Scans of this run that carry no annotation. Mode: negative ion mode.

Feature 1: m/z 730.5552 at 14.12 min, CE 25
78.9175/9 80.9154/100 666.4478/2

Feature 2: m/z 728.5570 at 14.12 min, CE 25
78.9174/100 97.4779/2

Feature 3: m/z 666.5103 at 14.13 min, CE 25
78.9568/20 152.9953/40 241.2166/100 288.2926/28 315.7694/14 377.2104/44 420.0039/16 497.8670/14
536.7090/13 666.5118/32

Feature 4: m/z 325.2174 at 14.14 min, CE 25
76.2021/7 136.7514/6 201.5128/7 231.9020/6 270.6606/6 295.4414/6 307.5311/5 325.2169/100

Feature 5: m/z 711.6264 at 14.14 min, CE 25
202.1439/80 314.8042/81 365.1719/100 473.2184/95

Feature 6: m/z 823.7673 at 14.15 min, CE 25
137.9704/84 340.2870/63 340.9353/79 460.4415/91 469.7354/78 547.4919/100 621.4139/73 621.6935/78

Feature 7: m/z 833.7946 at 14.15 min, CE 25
97.4767/100 97.4819/50 643.4201/49 734.7663/87 746.7634/75

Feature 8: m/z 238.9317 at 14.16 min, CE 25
102.9555/100 112.9843/11 142.0131/5 176.8608/5 195.1382/10 229.9248/5

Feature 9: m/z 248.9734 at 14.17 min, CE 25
112.9844/2 248.9732/100

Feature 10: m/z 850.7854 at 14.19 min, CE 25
306.9181/100 324.9531/63 409.3007/61 418.6543/66

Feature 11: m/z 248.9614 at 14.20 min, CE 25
112.9844/100

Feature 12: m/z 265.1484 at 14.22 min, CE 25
96.9585/13 219.8450/11 242.2261/6 265.1477/100

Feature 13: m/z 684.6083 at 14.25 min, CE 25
191.0842/82 245.9767/85 276.3126/100 280.9613/90 283.0887/79 445.3172/94

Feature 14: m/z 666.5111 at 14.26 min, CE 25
78.9574/17 108.9583/15 115.9391/16 152.9947/69 241.2166/100 288.2921/44 377.2094/80 424.2810/21
456.6861/16 666.5118/36

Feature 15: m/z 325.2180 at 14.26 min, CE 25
189.0059/5 189.9332/5 240.8260/5 279.8563/7 325.2177/100

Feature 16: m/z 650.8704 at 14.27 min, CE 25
114.0454/30 174.9554/100 176.8544/33 242.9424/66 288.9084/28 310.9284/39 580.3325/65 580.4246/69
633.3728/32

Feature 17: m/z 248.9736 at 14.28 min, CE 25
112.9844/2 248.9732/100

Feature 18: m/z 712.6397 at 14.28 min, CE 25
114.0197/80 167.9780/75 306.8171/92 430.0777/100

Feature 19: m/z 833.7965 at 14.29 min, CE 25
82.8647/16 97.4784/100 102.7813/16 111.3986/16 153.8037/18 168.4621/17 205.6965/19 217.2417/16
229.4400/18 305.3876/21 725.6642/24

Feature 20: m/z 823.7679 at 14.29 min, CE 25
112.9843/76 149.9032/85 337.9477/88 443.9553/79 540.5063/100

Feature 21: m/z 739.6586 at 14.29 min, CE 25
86.1212/86 112.9011/83 283.9073/79 407.9881/94 430.8087/100 483.4787/86 487.7048/97 602.1984/88

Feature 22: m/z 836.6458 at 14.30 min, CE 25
84.0417/11 100.9320/40 115.9195/100 158.9747/79 215.9596/10 252.8378/9 268.2822/9 580.3580/18
580.4507/20

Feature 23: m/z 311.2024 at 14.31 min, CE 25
116.9515/5 131.8487/5 149.0962/13 174.9553/83 177.1609/5 203.1750/5 229.9448/5 230.2081/5
262.9081/6 311.1995/100

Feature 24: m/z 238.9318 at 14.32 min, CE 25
101.8626/4 102.9555/100 107.8983/5 112.9841/14 195.1386/12

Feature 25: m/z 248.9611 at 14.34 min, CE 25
112.9844/100

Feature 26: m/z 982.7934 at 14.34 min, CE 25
84.0551/4 101.0226/6 113.0229/12 255.2329/100 269.2490/5 536.5051/17 579.9351/5 680.5451/15
698.5586/8 870.5970/4 954.9428/5

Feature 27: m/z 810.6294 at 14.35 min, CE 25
75.0624/3 99.9240/3 100.9323/39 115.9195/100 158.9747/86 160.8924/4 201.2014/3 222.8268/4
276.8016/3 470.3806/4 499.5135/3

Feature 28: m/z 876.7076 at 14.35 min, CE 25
144.9579/79 244.2834/74 368.7458/100 373.0017/80 460.4602/85

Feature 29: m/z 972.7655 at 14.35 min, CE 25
78.7890/29 94.7110/29 97.4802/38 419.5212/30 580.3669/100 721.8814/25

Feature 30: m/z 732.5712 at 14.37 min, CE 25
78.9174/11 78.9214/2 80.9154/100

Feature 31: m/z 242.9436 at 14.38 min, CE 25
85.9912/3 146.9604/27 174.9554/100 225.1489/7

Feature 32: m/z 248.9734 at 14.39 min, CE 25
112.9844/2 248.9731/100

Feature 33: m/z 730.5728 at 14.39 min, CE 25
78.9174/100

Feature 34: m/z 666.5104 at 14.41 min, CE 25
78.9572/31 152.9950/45 241.2177/100 288.2911/23 334.2951/15 377.2120/32 580.3486/31 580.4418/30
599.7703/14 617.6814/16 666.5079/28

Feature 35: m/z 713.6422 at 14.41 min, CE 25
104.9550/100 113.1325/86 199.8494/80 210.1825/83 237.2176/94 256.0594/82 392.1909/92

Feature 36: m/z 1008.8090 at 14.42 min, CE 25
95.0123/3 113.0228/10 255.2335/8 281.2192/7 281.2487/100 295.2647/7 536.5056/16 680.5428/14
698.5549/10

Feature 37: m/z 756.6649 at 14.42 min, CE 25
97.4770/100 133.5805/29 145.7696/27 296.5699/26 754.1048/33

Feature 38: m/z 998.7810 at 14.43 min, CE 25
93.9680/73 98.8809/83 112.9296/70 113.1375/75 195.2359/72 208.1021/82 226.2619/81 238.2943/78
276.0754/100 388.8463/83 559.8630/78 709.0154/82 770.0673/86

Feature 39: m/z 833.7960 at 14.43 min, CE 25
252.9521/80 261.3230/74 265.2734/72 746.7627/100

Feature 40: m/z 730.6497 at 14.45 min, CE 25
78.9175/100 80.6239/4 83.7569/3 84.2242/3 97.4766/5 120.5245/3 126.3834/3 138.2795/3
163.5677/3 184.8759/4 230.8543/3

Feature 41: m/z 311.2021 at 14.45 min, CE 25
146.9603/5 149.0967/16 151.8524/5 174.9552/74 178.0180/4 178.0853/4 311.1996/100

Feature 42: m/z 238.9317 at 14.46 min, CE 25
75.9403/5 102.9556/100 112.9845/10 141.0780/5 167.1997/5 195.1386/10

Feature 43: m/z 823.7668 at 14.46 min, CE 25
188.8939/99 195.7153/73 329.6151/88 428.6371/86 474.1357/100 658.3971/89

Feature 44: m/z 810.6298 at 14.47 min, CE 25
100.9319/31 115.9197/75 133.9251/13 158.9742/100 176.8464/14 205.1730/15 224.0237/16

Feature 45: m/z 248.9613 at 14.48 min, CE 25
112.9844/100

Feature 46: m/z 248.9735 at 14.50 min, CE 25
112.9844/2 248.9732/100

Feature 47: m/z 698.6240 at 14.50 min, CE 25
76.1977/80 90.4273/75 97.4772/100 111.9798/70 115.0091/72 600.6021/90

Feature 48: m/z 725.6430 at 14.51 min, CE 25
98.8527/77 112.9828/84 160.0609/85 216.8509/72 225.0938/85 243.9940/81 615.2856/100

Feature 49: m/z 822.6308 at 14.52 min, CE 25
100.9317/36 115.9194/100 158.9747/91 185.2127/9 436.7423/9 610.6683/10 682.0068/14 719.2554/10

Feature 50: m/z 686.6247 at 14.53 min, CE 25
97.4802/100 106.2557/25 120.8754/25 145.3501/28 150.5159/32 263.6739/28 282.8664/31 651.4471/33

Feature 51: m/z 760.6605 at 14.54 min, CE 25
97.4771/60 182.4931/15 201.2858/15 346.7901/16 724.6821/100 760.6571/20

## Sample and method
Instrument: Thermo Q Exactive Orbitrap
Run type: pooled QC
Method: negative ion mode
This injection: material: Renal cancer cells (RCC4); sample source: Renal cancer cells (RCC4) Factor Value[Ion
Title: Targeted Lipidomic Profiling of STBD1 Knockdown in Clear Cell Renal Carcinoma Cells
